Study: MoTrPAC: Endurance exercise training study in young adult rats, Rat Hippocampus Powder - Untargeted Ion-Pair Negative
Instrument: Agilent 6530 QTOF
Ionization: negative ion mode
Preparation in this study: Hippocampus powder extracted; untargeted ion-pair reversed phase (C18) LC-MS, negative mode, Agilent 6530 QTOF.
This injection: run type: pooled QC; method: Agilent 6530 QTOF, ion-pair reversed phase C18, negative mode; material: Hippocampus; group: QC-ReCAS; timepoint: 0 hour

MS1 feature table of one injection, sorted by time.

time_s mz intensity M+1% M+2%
578 834.979 1.7e3 - -
578 876.255 1.0e3 64 -
578 1004.934 9.3e2 - -
578 744.051 7.6e2 - -
578 905.127 6.8e2 - -
579 1183.082 2.4e3 43 -
579 917.010 1.1e3 - -
579 919.957 9.8e2 - -
579 733.386 8.3e2 - -
579 656.031 7.6e2 - -
579 747.020 6.6e2 - -
580 788.068 2.4e3 37 -
580 810.052 2.0e3 44 -
580 662.052 1.9e3 - -
580 832.031 1.6e3 43 -
580 659.010 8.0e2 - -
580 927.109 7.9e2 - -
581 590.091 2.0e3 - -
581 1001.086 7.9e2 - -
581 1023.071 7.8e2 - -
582 924.360 6.9e2 58 -
584 442.018 7.4e2 - -
585 59.015 2.1e3 - -
585 137.037 1.5e3 - -
586 678.011 1.2e3 - -
586 119.035 8.5e2 - -
587 862.016 1.3e3 46 -
588 194.927 1.8e3 - -
588 959.984 1.1e3 - -
588 777.415 7.4e2 - -
588 620.018 6.5e2 - -
589 369.275 1.6e3 - -
589 764.051 9.1e2 - -
590 904.013 8.7e2 - -
590 144.992 6.8e2 - -
591 784.067 2.2e3 34 -
591 882.034 8.1e2 - -
592 806.046 8.3e2 - -
593 523.990 1.8e3 - -
593 567.953 8.5e2 - -
594 686.099 2.6e3 36 -
594 1113.128 1.7e3 53 -
594 1016.964 1.6e3 - -
594 1091.145 1.5e3 - -
594 612.009 8.7e2 - -
594 652.930 7.6e2 - -
595 994.982 2.3e3 - -
595 448.004 2.3e3 - -
595 973.001 1.6e3 41 -
595 999.112 9.4e2 - -
595 1135.109 8.6e2 - -
596 918.998 2.0e3 51 -
596 530.006 1.5e3 - -
596 1086.262 1.0e3 - -
596 1003.976 9.8e2 - -
596 657.054 9.1e2 - -
596 614.985 7.4e2 - -
596 912.979 6.5e2 - -
597 532.981 1.6e3 - -
597 191.020 9.6e2 - -
597 617.960 8.9e2 - -
599 702.938 9.6e2 53 -
599 633.124 7.1e2 - -
601 674.084 7.8e2 - -
605 684.139 2.1e3 39 -
605 706.122 8.1e2 - -
610 982.008 6.8e2 - -
611 143.991 8.2e2 - -
611 612.145 7.6e2 - -
614 764.555 7.5e2 40 -
615 486.877 8.3e2 - -
617 426.024 1.1e3 - -
618 130.944 1.5e3 - -
618 741.809 7.9e2 - -
619 996.744 7.3e2 - -
621 571.854 9.0e2 - -
622 443.252 7.9e2 - -
622 656.830 7.0e2 - -
622 463.011 6.6e2 - -
623 509.039 7.0e2 - -
624 469.030 7.0e2 - -
625 401.897 1.0e3 - -
625 611.147 9.4e2 - -
626 653.155 7.7e2 - -
626 864.427 7.4e2 - -
626 132.923 6.5e2 - -
629 161.913 9.0e2 - -
631 172.992 1.6e3 - -
631 953.246 8.2e2 - -
631 527.224 7.7e2 - -
631 1033.230 7.0e2 - -
632 880.241 2.4e3 55 -
632 871.246 1.6e3 63 -
632 527.044 1.1e3 - -
632 963.245 9.9e2 - -
632 833.214 9.7e2 - -
632 592.147 7.4e2 - -
633 959.267 1.6e3 63 -
633 530.038 1.4e3 - -
633 1103.362 1.4e3 62 -
